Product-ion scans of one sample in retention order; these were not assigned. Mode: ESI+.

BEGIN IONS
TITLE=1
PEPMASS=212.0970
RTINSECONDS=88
197.071 100
198.076 62
196.062 19
179.059 15
199.084 13
168.070 10
180.052 8
86.101 7
170.056 7
183.083 6
70.070 6
120.042 6
125.959 5
96.106 4
153.036 4
171.058 4
152.052 4
169.072 4
154.071 3
END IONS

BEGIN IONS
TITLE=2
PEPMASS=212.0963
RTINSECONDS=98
197.071 100
198.076 36
179.065 31
180.067 22
199.083 16
143.056 13
168.068 13
212.095 12
183.091 10
155.157 9
70.065 9
172.060 7
170.060 6
196.065 6
86.102 5
169.080 5
END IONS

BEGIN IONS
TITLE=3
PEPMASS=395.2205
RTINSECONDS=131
110.071 100
266.127 58
217.118 54
155.094 53
221.105 17
249.099 16
364.185 15
86.096 14
267.124 14
314.168 14
168.095 13
236.121 13
209.090 13
345.167 13
276.165 12
208.105 12
183.144 11
147.110 11
199.103 10
339.200 10
164.037 10
226.117 9
322.177 9
235.123 9
346.159 8
220.104 7
70.061 7
102.050 7
162.035 7
211.148 7
286.152 7
363.191 7
252.174 7
156.095 6
192.101 6
218.114 6
END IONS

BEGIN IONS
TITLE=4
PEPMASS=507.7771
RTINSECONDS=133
314.172 100
217.119 78
474.204 42
346.154 34
266.124 32
328.176 29
246.121 28
223.120 25
296.157 24
363.177 22
491.239 21
473.226 21
181.097 17
446.212 17
110.070 17
364.169 17
448.268 16
218.119 15
235.120 15
195.106 13
339.195 13
219.129 13
329.150 12
272.133 12
238.128 11
173.082 11
327.153 10
199.109 10
267.137 10
225.135 9
226.122 9
208.101 9
193.096 9
101.071 9
182.097 9
391.220 8
END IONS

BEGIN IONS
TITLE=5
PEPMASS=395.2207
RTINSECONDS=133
266.128 100
110.070 76
217.116 64
155.093 62
249.102 40
235.110 27
156.087 21
267.134 21
322.175 17
250.101 15
111.066 15
195.111 13
140.090 12
221.109 11
166.126 11
340.202 11
134.054 11
176.080 10
314.168 10
363.176 10
244.136 10
317.175 10
70.070 9
148.047 9
328.138 9
86.096 9
199.108 9
295.195 9
152.068 9
186.089 9
282.120 9
202.123 8
211.148 8
245.113 8
339.195 8
123.056 8
END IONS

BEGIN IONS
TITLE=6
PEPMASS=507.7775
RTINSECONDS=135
217.121 100
363.176 73
314.170 71
474.212 66
155.095 39
191.083 35
345.167 28
266.122 27
110.070 27
491.238 26
235.119 22
249.103 22
237.113 20
208.113 19
346.153 19
473.223 19
199.108 17
218.123 16
70.060 15
328.147 15
295.147 14
101.068 12
276.119 12
327.156 12
328.682 12
315.169 11
300.143 11
213.129 11
181.102 11
246.122 10
339.203 10
198.127 10
342.687 10
267.134 10
446.225 10
180.112 10
END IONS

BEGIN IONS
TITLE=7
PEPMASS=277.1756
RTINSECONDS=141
183.149 100
70.064 81
86.096 61
211.143 52
169.134 51
244.130 51
84.044 50
147.081 23
197.131 19
130.051 18
98.061 17
149.080 15
115.080 15
184.150 13
167.155 13
195.076 12
227.103 12
120.079 10
264.202 10
158.060 9
176.106 9
157.092 9
194.992 9
101.071 9
85.049 9
124.106 8
138.129 8
71.066 8
128.049 8
156.095 8
165.144 7
194.133 7
202.114 7
72.078 6
137.076 6
226.122 6
END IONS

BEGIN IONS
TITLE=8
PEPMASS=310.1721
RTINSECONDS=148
244.166 100
147.112 59
217.132 47
70.063 28
120.082 25
130.087 21
104.053 20
218.137 14
226.156 14
300.171 13
84.080 11
229.112 10
301.183 9
131.089 8
230.088 6
227.141 6
124.077 6
151.087 6
103.057 5
126.052 5
203.067 5
274.152 5
71.071 5
146.083 5
209.137 5
214.094 5
86.096 5
215.065 4
254.148 4
121.078 4
181.093 4
182.098 4
199.135 4
304.177 4
185.108 4
153.099 4
END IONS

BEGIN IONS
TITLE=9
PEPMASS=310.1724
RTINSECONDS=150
120.080 100
244.165 82
217.133 80
147.116 66
70.063 54
130.088 38
104.051 30
84.079 27
300.171 22
226.158 22
218.133 19
245.154 13
129.100 12
181.099 11
227.144 10
153.107 10
148.078 10
163.043 9
209.128 9
116.084 9
254.122 9
170.060 9
263.142 9
125.072 8
87.025 7
115.087 7
301.174 7
135.023 7
253.167 7
265.162 7
246.138 6
266.190 6
105.059 6
145.053 6
155.117 6
185.108 6
END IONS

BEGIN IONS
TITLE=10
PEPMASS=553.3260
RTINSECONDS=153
229.154 100
230.114 64
212.105 28
325.188 23
183.149 22
440.245 19
553.332 19
213.083 13
327.204 13
326.199 13
245.122 11
195.073 10
211.144 10
307.163 9
231.114 9
308.159 8
284.776 8
292.137 7
373.671 7
441.251 7
244.121 7
324.149 7
239.138 7
197.129 7
309.143 6
220.147 6
126.066 6
133.053 6
343.193 6
408.864 6
70.063 6
168.087 6
422.220 6
203.138 6
475.679 6
537.290 6
END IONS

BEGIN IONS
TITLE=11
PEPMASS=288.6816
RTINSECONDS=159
110.071 100
178.132 47
223.154 42
179.136 21
70.065 13
111.073 11
155.093 11
192.102 10
251.143 9
234.138 7
139.067 6
202.160 6
96.046 6
102.095 6
86.096 6
206.126 6
247.129 6
87.045 6
112.018 6
194.128 6
116.071 5
107.055 5
183.153 5
202.096 5
170.068 5
102.043 5
200.018 5
222.152 5
255.139 5
208.149 4
130.063 4
135.060 4
221.146 4
223.023 4
END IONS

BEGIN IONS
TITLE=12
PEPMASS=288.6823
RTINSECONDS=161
110.071 100
223.156 57
178.137 41
179.139 25
116.069 22
251.151 16
202.108 12
81.041 10
224.160 10
234.128 9
252.159 9
83.059 8
137.067 8
158.068 8
70.062 7
95.059 7
111.068 7
220.124 7
86.097 7
99.046 7
203.103 7
188.042 6
93.044 6
94.048 6
211.139 6
183.153 6
254.141 6
136.039 6
206.130 6
173.115 5
269.047 5
84.079 5
145.050 5
233.134 5
156.095 5
161.112 5
END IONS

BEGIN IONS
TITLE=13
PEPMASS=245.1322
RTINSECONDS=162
154.074 100
120.082 30
137.069 27
217.132 22
172.110 20
98.059 14
103.051 11
148.074 11
153.066 8
155.090 8
132.047 7
125.073 7
144.079 7
199.114 6
121.078 6
171.050 6
203.121 6
70.062 5
112.031 5
127.048 4
188.102 4
200.125 4
126.080 4
END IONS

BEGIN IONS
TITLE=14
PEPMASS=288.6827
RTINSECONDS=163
110.071 100
223.152 85
178.133 60
70.064 16
183.144 13
251.151 13
116.072 12
155.091 9
111.070 8
81.044 7
149.098 6
193.136 6
224.159 6
138.061 6
182.093 5
121.085 5
166.060 5
194.085 5
86.091 5
153.004 5
158.052 5
254.161 5
228.158 5
179.138 4
184.154 4
205.147 4
206.126 4
95.056 4
143.094 4
207.119 4
224.944 4
80.049 4
180.137 4
119.060 4
221.155 3
211.143 3
END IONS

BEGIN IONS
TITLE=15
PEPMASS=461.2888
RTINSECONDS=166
263.142 100
360.188 49
169.135 16
197.125 15
361.191 11
70.060 11
264.143 8
364.207 6
166.077 6
362.189 6
217.126 5
170.134 5
265.141 4
155.077 4
167.084 4
170.051 4
239.098 4
410.100 4
127.083 4
205.097 4
312.199 4
157.092 4
211.176 4
214.122 4
230.165 4
72.078 4
159.063 4
236.063 4
138.129 4
84.079 3
120.080 3
178.124 3
152.084 3
201.128 3
216.151 3
244.137 3
END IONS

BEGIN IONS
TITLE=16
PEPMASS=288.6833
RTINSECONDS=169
110.071 100
223.155 59
178.134 46
116.069 16
93.044 16
251.151 16
70.064 10
206.128 9
111.076 8
224.152 8
86.097 6
95.060 6
138.066 6
179.143 5
234.128 5
166.060 4
122.073 4
225.149 4
195.153 4
81.044 4
203.112 4
148.117 3
162.109 3
221.146 3
111.015 3
158.060 3
217.136 3
96.056 3
151.118 3
END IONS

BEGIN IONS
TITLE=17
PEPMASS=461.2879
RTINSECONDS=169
263.139 100
360.197 45
169.132 36
361.194 18
197.129 15
264.134 15
98.059 10
359.176 9
352.204 9
165.896 8
150.055 7
167.048 7
394.328 7
102.088 7
123.118 7
229.151 7
298.060 7
364.208 7
217.127 7
268.222 7
337.258 6
382.196 6
401.218 6
126.066 6
326.183 6
339.133 6
423.164 6
170.132 5
201.119 5
303.138 5
452.176 5
189.118 5
251.143 5
363.198 5
183.144 5
221.810 5
END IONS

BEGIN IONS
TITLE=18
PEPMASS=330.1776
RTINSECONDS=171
169.097 100
217.132 40
298.157 40
245.130 34
183.109 31
141.103 27
199.113 26
120.082 22
270.164 20
227.102 18
70.063 17
316.164 13
84.046 13
123.087 12
145.081 9
218.136 9
115.088 7
193.119 7
233.105 7
137.075 7
170.098 7
280.147 7
110.988 7
161.047 7
230.114 7
72.082 6
299.154 6
152.097 6
184.127 6
85.023 6
132.087 6
201.137 6
151.083 5
87.104 5
300.166 5
317.084 5
END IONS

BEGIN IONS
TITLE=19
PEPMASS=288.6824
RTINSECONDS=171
110.070 100
178.133 53
223.156 27
70.063 22
116.070 19
251.147 14
111.076 11
224.145 11
86.091 8
223.005 7
84.073 7
206.130 7
266.180 7
181.106 6
234.121 6
179.134 6
93.037 6
152.091 6
205.134 6
149.119 5
162.060 5
130.077 5
164.144 5
255.138 5
81.033 5
239.128 5
166.093 5
225.777 5
155.085 4
211.083 4
259.196 4
149.057 4
END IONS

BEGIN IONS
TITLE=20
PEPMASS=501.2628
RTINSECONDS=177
230.116 100
213.086 50
155.081 34
217.133 34
233.126 32
183.144 31
70.063 31
120.083 25
136.075 20
261.119 20
156.087 19
329.180 19
229.099 19
337.233 18
204.136 17
240.170 17
127.086 16
245.123 15
252.126 13
338.214 11
363.173 11
290.146 11
301.176 11
408.196 9
234.128 9
172.111 9
189.110 9
269.153 9
365.222 9
313.090 8
302.154 8
396.686 8
254.142 8
197.125 8
253.141 8
238.116 7
END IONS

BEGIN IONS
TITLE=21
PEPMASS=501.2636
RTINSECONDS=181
230.113 100
261.124 40
337.225 40
233.126 38
183.150 32
252.133 31
155.082 30
301.192 29
217.131 27
213.090 26
136.074 25
245.125 20
240.167 19
229.096 16
365.218 15
476.257 15
231.111 14
408.191 14
70.063 13
387.197 12
133.060 11
269.167 10
262.125 10
399.202 10
120.085 9
257.133 9
338.226 9
156.085 9
188.139 9
204.143 9
223.147 8
363.170 8
415.203 8
468.245 7
263.151 6
284.141 6
END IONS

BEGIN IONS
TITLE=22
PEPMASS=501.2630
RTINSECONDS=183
230.114 100
155.080 28
204.139 25
217.132 24
183.147 24
213.088 21
233.128 20
136.078 18
261.126 18
252.139 18
120.078 17
245.125 16
231.113 14
301.193 14
408.188 13
365.214 12
337.229 11
338.228 11
246.127 10
302.149 10
127.085 9
251.153 8
339.239 8
477.237 8
229.106 7
253.124 7
224.137 7
240.172 7
257.127 7
235.123 7
211.149 7
184.152 6
268.167 6
390.177 6
327.174 6
214.085 6
END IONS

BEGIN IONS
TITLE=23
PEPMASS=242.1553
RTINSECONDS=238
159.070 100
184.074 87
242.156 62
172.077 59
185.086 29
186.089 20
198.090 19
158.063 17
168.079 13
145.049 12
194.192 11
173.082 11
154.071 10
167.072 10
175.058 10
214.113 10
200.117 10
202.078 9
213.116 9
144.042 9
END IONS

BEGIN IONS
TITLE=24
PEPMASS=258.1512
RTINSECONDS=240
198.092 100
258.150 50
184.073 42
186.062 37
188.067 28
159.068 24
213.112 22
172.079 20
162.057 19
212.105 17
183.072 16
199.094 16
158.062 15
160.070 13
223.084 13
216.100 12
227.108 12
175.062 11
197.075 11
156.079 10
173.074 10
146.056 10
169.097 10
189.075 9
226.112 9
174.019 8
154.063 8
171.059 8
196.080 7
231.124 7
228.004 7
176.067 6
185.082 6
144.049 6
177.046 6
174.050 5
END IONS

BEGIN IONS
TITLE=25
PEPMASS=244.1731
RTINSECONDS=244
244.170 100
159.068 39
172.075 18
160.072 9
184.076 6
173.083 4
242.154 4
185.084 3
158.059 2
130.063 2
175.068 2
END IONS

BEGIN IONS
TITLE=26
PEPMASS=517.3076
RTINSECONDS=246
260.168 100
481.284 32
499.286 26
261.169 18
258.149 13
314.106 11
383.168 10
333.087 9
110.070 9
300.079 9
149.018 8
312.081 8
329.091 8
360.664 8
368.257 8
339.110 7
417.168 7
313.090 7
385.180 7
416.217 7
482.305 7
483.286 6
413.219 6
484.295 6
494.107 6
182.059 5
398.211 5
168.104 5
355.146 5
316.099 5
END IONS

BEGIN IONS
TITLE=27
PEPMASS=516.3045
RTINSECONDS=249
260.162 100
316.087 12
481.297 11
313.106 10
301.091 10
383.186 10
300.092 9
499.290 9
328.113 9
331.105 9
262.160 8
392.039 8
415.206 8
95.090 8
287.092 8
203.103 7
261.159 7
248.111 7
373.189 7
317.090 6
355.153 6
482.290 6
286.153 6
327.115 6
399.206 6
401.153 6
188.067 6
324.114 6
500.288 6
416.190 5
425.211 5
400.171 5
417.179 5
283.153 5
315.111 5
411.186 5
END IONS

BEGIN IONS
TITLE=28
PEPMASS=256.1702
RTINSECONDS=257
146.061 100
175.064 64
159.066 56
184.072 49
256.167 29
172.072 23
185.081 22
102.030 20
108.033 18
198.087 17
189.074 16
147.068 15
128.045 14
188.071 14
181.045 13
129.068 13
200.107 12
156.087 11
250.163 10
104.042 9
176.029 9
END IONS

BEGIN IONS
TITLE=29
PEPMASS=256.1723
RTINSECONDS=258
175.061 100
146.060 61
159.069 44
256.171 40
185.084 32
172.075 31
184.072 30
188.068 22
198.093 17
147.067 16
174.060 16
173.074 13
104.049 11
73.937 10
134.054 10
199.090 10
168.087 9
146.161 8
242.164 7
177.046 7
230.146 6
132.047 6
167.122 6
END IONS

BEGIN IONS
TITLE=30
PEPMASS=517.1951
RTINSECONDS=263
260.165 100
261.171 17
258.160 15
304.086 12
209.097 10
199.019 8
264.042 8
262.037 7
245.069 7
276.045 7
355.130 6
361.040 6
324.988 6
401.214 6
435.939 6
309.189 5
355.034 5
240.086 5
290.055 5
326.990 5
250.144 5
257.169 5
END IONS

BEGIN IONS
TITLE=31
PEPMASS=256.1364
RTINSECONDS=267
186.056 100
175.065 34
146.060 25
201.076 21
174.054 19
147.066 11
188.067 11
172.078 10
187.060 8
189.077 8
158.062 8
159.069 8
160.070 7
176.072 5
200.071 4
184.077 4
202.087 4
170.060 3
END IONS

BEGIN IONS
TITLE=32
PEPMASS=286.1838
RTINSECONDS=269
286.181 100
198.090 44
184.076 35
162.053 21
159.070 20
172.077 15
226.124 13
158.062 13
199.097 12
183.068 11
185.082 10
186.056 10
212.105 10
240.139 10
160.076 9
175.059 7
132.041 6
176.070 6
188.069 6
173.082 6
197.086 5
174.062 4
171.071 3
182.094 3
254.152 3
167.072 3
203.095 3
268.168 3
196.098 3
202.096 3
241.137 3
178.040 2
224.104 2
83.086 2
120.980 2
187.095 2
END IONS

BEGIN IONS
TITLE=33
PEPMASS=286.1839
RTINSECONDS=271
286.181 100
184.076 54
198.091 52
159.067 27
183.069 23
185.080 20
158.062 18
172.075 18
162.055 16
212.107 13
160.072 10
240.140 9
176.069 8
174.054 8
226.122 7
186.061 7
268.172 7
144.044 7
199.097 6
196.070 6
202.083 5
167.074 4
146.061 4
171.065 4
197.084 4
200.104 3
175.061 3
145.052 3
188.068 3
128.058 3
156.077 3
166.069 3
213.110 3
170.059 2
254.151 2
173.082 2
END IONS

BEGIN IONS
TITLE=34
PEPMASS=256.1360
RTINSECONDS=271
186.056 100
202.084 14
199.057 12
175.061 10
176.063 10
188.071 10
187.053 9
209.069 9
147.064 8
200.068 8
184.077 8
113.046 7
146.056 7
214.085 7
185.082 6
189.065 6
174.051 6
242.040 6
115.060 5
212.066 5
173.099 5
159.072 5
130.060 4
171.067 4
221.033 4
END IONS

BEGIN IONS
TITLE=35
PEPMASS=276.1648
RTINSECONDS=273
274.179 100
175.061 36
188.072 9
147.068 7
176.063 6
189.074 4
END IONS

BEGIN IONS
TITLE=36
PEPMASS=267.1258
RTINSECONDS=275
184.074 100
185.084 41
159.069 19
172.074 13
198.098 12
168.084 9
186.090 8
130.062 6
156.087 5
183.068 5
145.053 4
158.058 4
170.051 4
93.013 4
179.053 4
173.076 3
212.101 3
END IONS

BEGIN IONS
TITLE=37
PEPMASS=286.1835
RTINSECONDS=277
286.181 100
198.092 69
159.067 54
184.076 41
284.200 25
172.076 22
183.069 19
185.080 16
162.055 12
212.107 12
175.059 11
199.096 10
173.082 10
146.060 9
226.129 9
158.064 7
160.071 6
176.072 6
174.056 6
130.067 6
210.094 5
170.100 5
156.079 5
187.097 5
240.138 5
200.104 4
116.047 4
168.079 4
202.085 3
197.081 3
105.042 3
213.117 3
145.051 3
177.066 3
180.078 3
189.074 2
END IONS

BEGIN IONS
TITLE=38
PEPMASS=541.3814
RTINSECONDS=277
270.184 100
272.200 95
271.184 27
273.207 17
303.988 5
213.079 4
533.486 4
301.858 4
387.185 4
211.130 3
302.235 3
434.224 3
END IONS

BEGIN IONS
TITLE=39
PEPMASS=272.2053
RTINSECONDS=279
272.203 100
270.187 31
159.069 29
184.077 24
172.076 18
185.083 12
186.089 5
160.072 4
173.080 3
168.081 3
198.092 2
END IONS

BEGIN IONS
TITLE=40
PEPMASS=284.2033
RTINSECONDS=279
284.202 100
159.068 44
172.073 31
198.090 28
184.072 19
160.077 18
186.082 10
200.113 9
173.073 8
183.060 8
158.062 7
185.086 6
170.076 5
185.160 5
203.085 5
188.077 4
199.102 4
174.084 4
176.068 4
241.153 4
89.042 4
226.117 4
268.159 4
216.104 4
175.071 4
212.113 4
162.052 4
116.054 3
201.083 3
254.152 3
213.113 3
171.927 3
187.099 3
END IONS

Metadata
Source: Pseudomonas aeruginosa
MS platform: microTOF LC
Genotype: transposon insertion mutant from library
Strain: PA14
Extract: ethyl acetate/methanol
Data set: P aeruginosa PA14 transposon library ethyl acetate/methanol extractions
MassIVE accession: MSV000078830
